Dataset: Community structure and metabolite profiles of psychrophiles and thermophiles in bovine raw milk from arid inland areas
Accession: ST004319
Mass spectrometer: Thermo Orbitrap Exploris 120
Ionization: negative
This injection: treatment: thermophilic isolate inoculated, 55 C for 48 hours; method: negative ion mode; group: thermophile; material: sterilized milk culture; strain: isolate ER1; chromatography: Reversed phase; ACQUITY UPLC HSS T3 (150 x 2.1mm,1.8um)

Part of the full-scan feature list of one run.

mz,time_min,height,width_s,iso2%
675.112,6.61,5.6e4,4,-
554.338,6.61,5.5e4,1,-
641.200,6.61,5.3e4,3,-
769.575,6.61,6.3e4,5,-
101.025,6.61,5.0e4,9,-
451.310,6.61,4.9e4,3,-
122.000,6.61,4.6e4,4,-
658.368,6.62,4.7e4,6,-
509.352,6.62,4.4e4,2,-
463.310,6.62,1.5e5,24,-
475.289,6.62,1.0e5,2,-
792.185,6.62,9.3e4,5,-
663.482,6.62,8.9e4,3,-
616.143,6.62,6.7e4,3,-
519.259,6.62,4.9e4,2,-
622.192,6.62,4.9e4,2,-
711.132,6.62,4.9e4,2,-
821.563,6.62,4.6e4,2,-
169.014,6.62,4.6e4,2,-
459.328,6.63,5.0e4,5,-
382.211,6.63,4.3e4,5,-
422.198,6.63,5.8e4,6,-
138.890,6.63,4.4e4,1,-
470.214,6.63,3.5e4,2,-
856.198,6.64,1.2e5,5,-
611.386,6.64,9.9e4,4,-
769.114,6.64,6.9e4,21,-
515.354,6.64,5.7e4,5,-
870.173,6.64,5.5e4,3,-
370.341,6.64,3.9e4,3,-
795.596,6.64,3.8e4,2,-
327.254,6.64,9.5e4,7,-
537.347,6.64,7.1e4,10,-
705.471,6.64,5.6e4,2,-
844.490,6.64,5.4e4,4,-
415.307,6.64,5.2e4,2,-
707.282,6.64,5.1e4,5,-
580.145,6.64,4.5e4,2,-
353.307,6.64,4.0e4,3,-
416.338,6.65,7.3e4,2,-
554.338,6.65,6.3e4,2,-
733.362,6.65,5.7e4,5,-
182.989,6.65,5.6e4,6,-
697.482,6.65,4.9e4,2,-
821.369,6.65,4.3e4,3,-
821.632,6.65,4.1e4,3,-
415.231,6.65,1.5e5,3,-
493.339,6.65,1.0e5,21,-
837.064,6.65,7.4e4,3,-
451.311,6.65,6.8e4,3,-
341.270,6.65,5.0e4,3,-
171.103,6.65,4.5e4,1,-
920.210,6.66,1.1e5,5,-
349.241,6.66,6.1e4,12,-
463.097,6.66,5.0e4,4,-
697.447,6.66,9.5e4,5,-
574.416,6.66,9.2e4,1,-
708.528,6.66,6.6e4,3,-
857.174,6.66,5.3e4,4,-
600.521,6.66,4.9e4,2,-
633.169,6.66,4.8e4,3,-
544.280,6.67,8.2e4,17,-
565.360,6.67,7.6e4,3,-
886.166,6.67,5.0e4,3,-
682.512,6.67,4.6e4,3,-
921.185,6.67,1.5e5,3,-
424.425,6.67,6.0e4,3,-
683.507,6.67,5.4e4,3,-
368.977,6.68,1.0e5,13,-
889.181,6.68,1.0e5,4,-
562.416,6.68,9.6e4,3,-
497.331,6.68,8.3e4,1,-
775.363,6.68,6.9e4,2,-
311.223,6.68,6.3e4,3,-
812.340,6.68,6.1e4,8,-
441.192,6.68,5.9e4,6,-
529.463,6.68,5.0e4,7,-
935.700,6.68,7.9e4,2,-
744.393,6.68,6.0e4,3,-
921.688,6.69,1.4e5,2,-
901.079,6.69,8.4e4,3,-
437.437,6.69,6.3e4,2,-
263.999,6.69,6.3e4,2,-
339.327,6.69,4.9e4,2,-
953.193,6.69,1.6e5,3,-
985.200,6.69,1.6e5,3,-
125.929,6.69,8.9e4,7,-
778.391,6.69,8.1e4,11,-
669.086,6.69,7.3e4,3,-
717.159,6.70,8.0e4,17,-
553.144,6.70,7.5e4,22,-
151.015,6.70,7.5e4,16,-
425.071,6.70,1.7e5,3,-
965.089,6.70,7.9e4,2,-
448.221,6.70,6.3e4,2,-
700.530,6.70,6.3e4,5,-
772.456,6.71,1.2e5,6,-
577.288,6.71,1.1e5,2,-
658.191,6.71,7.4e4,13,-
150.009,6.71,1.1e5,2,-
620.277,6.71,7.8e4,3,-
539.075,6.71,7.2e4,5,-
447.065,6.71,5.5e4,1,-
653.421,6.72,1.8e5,1,-
785.592,6.72,7.4e4,3,-
767.115,6.73,1.1e5,4,-
764.580,6.73,8.8e4,2,-
798.570,6.73,7.9e4,1,-
601.524,6.73,6.9e4,9,-
716.159,6.73,1.4e5,31,-
411.385,6.73,9.2e4,7,-
508.282,6.73,8.9e4,3,-
922.692,6.73,8.7e4,2,-
375.291,6.74,1.8e5,2,-
657.193,6.74,1.1e5,13,-
730.577,6.74,1.1e5,6,-
256.237,6.74,1.0e5,4,-
576.186,6.74,9.6e4,5,-
470.214,6.74,8.1e4,4,-
873.206,6.74,7.8e4,3,-
742.620,6.74,7.4e4,3,-
708.528,6.74,7.1e4,3,-
693.135,6.74,7.6e4,2,-
953.695,6.75,1.5e5,3,-
508.350,6.75,1.3e5,18,-
283.171,6.75,1.2e5,2,-
116.072,6.75,9.2e4,77,-
700.531,6.75,8.9e4,2,-
600.522,6.75,8.2e4,3,-
889.685,6.76,1.8e5,26,-
847.646,6.76,1.6e5,12,-
874.666,6.76,1.5e5,9,-
822.575,6.76,1.4e5,6,-
482.333,6.76,1.0e5,4,-
816.570,6.76,1.0e5,1,-
820.564,6.76,1.0e5,5,-
651.456,6.76,9.9e4,9,-
727.169,6.76,9.1e4,2,-
585.300,6.76,1.3e5,9,-
592.467,6.76,1.2e5,9,-
902.523,6.76,9.9e4,4,-
172.958,6.77,1.5e5,12,-
597.158,6.77,1.1e5,3,-
588.328,6.77,1.0e5,7,-
683.507,6.77,9.0e4,5,-
452.456,6.77,8.5e4,11,-
712.647,6.77,1.4e5,9,-
806.589,6.77,1.3e5,2,-
284.268,6.77,1.1e5,8,-
985.701,6.77,1.1e5,2,-
140.986,6.77,1.0e5,7,-
349.241,6.77,9.9e4,5,-
565.360,6.77,9.8e4,7,-
763.577,6.77,9.3e4,2,-
169.014,6.77,8.5e4,4,-
325.218,6.78,1.8e5,2,-
710.631,6.78,1.0e5,2,-
632.458,6.78,1.7e5,6,-
789.551,6.78,9.3e4,3,-
462.232,6.79,1.8e5,2,-
694.475,6.79,1.7e5,6,-
521.398,6.79,1.6e5,7,-
396.393,6.79,1.6e5,21,-
395.227,6.79,1.5e5,1,-
865.591,6.79,1.4e5,8,-
756.356,6.79,1.3e5,4,-
367.358,6.79,8.8e4,4,-
767.507,6.79,8.7e4,3,-
439.215,6.79,1.5e5,4,-
695.257,6.79,1.5e5,1,-
470.214,6.79,1.2e5,3,-
544.280,6.79,1.2e5,2,-
781.095,6.79,1.0e5,2,-
694.540,6.79,9.2e4,2,-
856.608,6.80,1.8e5,4,-
353.306,6.80,1.5e5,7,-
398.372,6.80,1.3e5,14,-
730.649,6.80,1.0e5,6,-
955.185,6.80,1.3e5,5,-
744.393,6.80,1.3e5,5,-
505.336,6.80,1.2e5,2,-
902.674,6.80,1.2e5,9,-
884.602,6.80,1.1e5,3,-
614.447,6.80,1.7e5,3,-
629.519,6.80,1.2e5,3,-
473.874,6.80,1.0e5,1,-
903.752,6.81,1.2e5,9,-
778.564,6.81,1.2e5,9,-
719.616,6.81,1.2e5,5,-
729.964,6.81,1.1e5,3,-
732.490,6.81,1.1e5,4,-
614.394,6.81,8.3e4,4,-
766.539,6.81,1.8e5,14,-
682.512,6.81,1.2e5,7,-
795.504,6.81,1.2e5,10,-
660.491,6.81,1.2e5,3,-
713.650,6.81,1.1e5,8,-
409.369,6.81,7.5e4,3,-
225.062,6.82,1.8e5,74,-
533.228,6.82,1.6e5,12,-
935.700,6.82,1.3e5,7,-
419.051,6.82,1.1e5,10,-
824.571,6.82,1.1e5,11,-
672.579,6.82,1.1e5,2,-
955.723,6.82,1.1e5,2,-
767.114,6.82,9.2e4,2,-
587.257,6.82,9.0e4,1,-
878.656,6.82,1.7e5,28,-
443.247,6.82,1.5e5,2,-
750.539,6.82,1.4e5,7,-
277.166,6.82,1.3e5,2,-
743.661,6.82,1.0e5,4,-
508.105,6.82,9.7e4,3,-
714.509,6.83,1.7e5,17,-
675.394,6.83,1.6e5,7,-
506.430,6.83,1.5e5,14,-
868.647,6.83,1.3e5,10,-
686.476,6.83,1.2e5,7,-
497.364,6.83,1.2e5,10,-
882.657,6.83,1.1e5,3,-
852.641,6.83,1.0e5,11,-
807.460,6.83,9.2e4,3,-
769.514,6.83,8.8e4,5,-
763.539,6.83,8.3e4,3,-
726.502,6.83,1.5e5,8,-
539.076,6.83,1.4e5,5,-
370.341,6.83,1.2e5,6,-
707.150,6.83,1.2e5,16,-
577.318,6.83,1.0e5,2,-
776.550,6.83,1.0e5,7,-
897.562,6.83,9.4e4,3,-
533.140,6.84,1.2e5,11,-
662.278,6.84,1.1e5,5,-
662.379,6.84,1.1e5,5,-
771.585,6.84,9.2e4,4,-
754.658,6.84,9.2e4,3,-
586.415,6.84,1.8e5,2,-
683.507,6.84,1.4e5,8,-
719.354,6.84,1.4e5,4,-
421.263,6.84,1.4e5,1,-
112.986,6.84,1.3e5,11,-
449.135,6.84,1.2e5,6,-
943.568,6.84,1.2e5,3,-
834.522,6.84,1.1e5,7,-
551.309,6.84,9.2e4,3,-
703.134,6.84,9.1e4,3,-
639.416,6.85,1.8e5,2,-
612.117,6.85,8.7e4,2,-
657.121,6.85,1.2e5,5,-
835.533,6.86,1.6e5,7,-
807.503,6.86,1.6e5,12,-
632.171,6.86,1.2e5,18,-
664.306,6.86,1.1e5,7,-
347.011,6.86,1.1e5,6,-
803.565,6.87,1.8e5,18,-
295.228,6.87,1.7e5,3,-
957.738,6.87,1.6e5,14,-
410.247,6.87,1.4e5,10,-
597.156,6.87,1.3e5,7,-
730.467,6.87,1.3e5,4,-
533.316,6.87,1.3e5,4,-
622.192,6.87,1.1e5,3,-
719.617,6.87,1.0e5,3,-
651.455,6.87,9.8e4,2,-
588.511,6.87,9.5e4,2,-
482.335,6.88,1.6e5,6,-
116.934,6.88,1.6e5,2,-
529.290,6.88,1.4e5,3,-
674.397,6.88,1.0e5,4,-
463.096,6.88,9.8e4,3,-
129.056,6.88,9.4e4,3,-
823.537,6.88,1.8e5,5,-
356.325,6.88,1.8e5,25,-
854.592,6.88,1.6e5,14,-
459.279,6.88,1.4e5,14,-
729.462,6.88,1.2e5,2,-
688.491,6.88,1.1e5,3,-
846.681,6.89,1.9e5,23,-
902.523,6.89,1.6e5,7,-
682.512,6.89,1.6e5,7,-
578.452,6.89,1.5e5,7,-
750.538,6.89,1.4e5,7,-
743.661,6.89,1.2e5,3,-
738.508,6.89,1.1e5,3,-
827.161,6.89,1.0e5,7,-
675.489,6.89,1.0e5,3,-
822.371,6.89,1.3e5,4,-
368.977,6.89,1.2e5,10,-
621.273,6.89,1.1e5,13,-
516.219,6.89,8.5e4,4,-
295.264,6.90,1.8e5,8,-
391.252,6.90,1.4e5,12,-
411.385,6.90,1.3e5,12,-
132.868,6.90,1.1e5,4,-
116.072,6.90,8.1e4,1,-
529.180,6.91,1.2e5,3,-
771.585,6.91,9.7e4,1,-
670.454,6.91,9.6e4,2,-
649.090,6.91,1.9e5,16,-
565.361,6.91,1.8e5,10,-
837.550,6.91,1.6e5,30,-
791.510,6.91,1.5e5,1,-
828.577,6.91,1.5e5,9,-
863.563,6.91,1.4e5,4,-
868.646,6.91,1.3e5,4,-
662.144,6.91,1.3e5,4,-
371.223,6.91,1.2e5,2,-
808.624,6.91,1.1e5,3,-
834.334,6.91,1.1e5,3,-
641.199,6.91,1.1e5,2,-
311.169,6.92,1.3e5,3,-
686.475,6.92,1.3e5,2,-
725.996,6.92,1.2e5,4,-
805.580,6.92,1.8e5,25,-
576.431,6.93,1.9e5,3,-
712.988,6.93,1.6e5,5,-
612.116,6.93,1.1e5,5,-
437.437,6.93,1.1e5,3,-
533.139,6.93,9.2e4,2,-
577.183,6.93,8.7e4,2,-
579.143,6.93,1.8e5,20,-
294.180,6.93,1.6e5,44,-
701.613,6.93,1.6e5,14,-
589.123,6.93,1.2e5,5,-
784.543,6.93,1.1e5,3,-
313.275,6.93,1.6e5,9,-
776.549,6.93,1.4e5,5,-
691.457,6.93,1.4e5,3,-
677.371,6.93,1.3e5,4,-
395.259,6.93,1.3e5,1,-
767.507,6.93,1.2e5,11,-
213.964,6.93,1.2e5,3,-
691.499,6.93,1.1e5,3,-
887.750,6.93,9.3e4,2,-
718.474,6.93,8.6e4,2,-
703.493,6.94,1.7e5,7,-
700.169,6.94,1.7e5,25,-
675.394,6.94,1.4e5,8,-
370.341,6.94,1.3e5,2,-
349.241,6.94,8.9e4,3,-
529.290,6.94,8.7e4,2,-
311.259,6.94,1.6e5,7,-
779.509,6.94,1.4e5,2,-
640.282,6.94,9.0e4,2,-
439.416,6.95,1.5e5,6,-
582.142,6.95,1.3e5,4,-
533.228,6.95,1.1e5,2,-
452.456,6.95,1.6e5,21,-
583.120,6.95,1.6e5,1,-
835.531,6.96,1.2e5,3,-
771.521,6.96,9.2e4,2,-
563.221,6.96,1.7e5,2,-
405.089,6.96,1.7e5,20,-
482.333,6.96,1.5e5,18,-
585.298,6.96,1.4e5,19,-
719.354,6.96,1.2e5,2,-
620.278,6.96,1.1e5,5,-
705.504,6.97,1.8e5,24,-
766.539,6.97,1.7e5,10,-
483.328,6.97,1.6e5,2,-
279.233,6.97,1.5e5,53,-
576.476,6.97,1.5e5,14,-
688.529,6.97,1.4e5,4,-
736.485,6.97,1.4e5,4,-
719.615,6.97,1.3e5,2,-
716.159,6.97,1.4e5,4,-
799.561,6.97,1.4e5,5,-
722.507,6.97,1.3e5,12,-
470.214,6.97,1.3e5,8,-
812.340,6.97,1.3e5,3,-
588.329,6.97,1.2e5,5,-
707.281,6.98,1.9e5,42,-
683.506,6.98,1.4e5,9,-
419.051,6.98,1.2e5,5,-
391.252,6.98,1.2e5,5,-
733.361,6.98,1.1e5,4,-
796.597,6.98,1.1e5,4,-
704.388,6.98,1.1e5,2,-
662.278,6.98,1.3e5,6,-
560.436,6.99,1.7e5,3,-
651.456,6.99,1.6e5,5,-
622.191,6.99,1.5e5,3,-
621.273,6.99,1.5e5,8,-
943.568,6.99,1.4e5,15,-
795.595,6.99,1.3e5,3,-
636.477,6.99,1.7e5,4,-
272.971,6.99,1.6e5,2,-
648.093,6.99,1.6e5,5,-
662.145,6.99,1.3e5,3,-
529.181,6.99,1.3e5,3,-
941.736,6.99,1.3e5,8,-
662.379,6.99,1.3e5,4,-
298.247,6.99,1.2e5,5,-
588.511,7.00,1.1e5,3,-
690.500,7.00,1.6e5,1,-
718.475,7.00,1.3e5,2,-
709.325,7.00,1.1e5,3,-
754.372,7.00,1.1e5,2,-
887.751,7.00,1.1e5,4,-
715.129,7.01,1.8e5,32,-
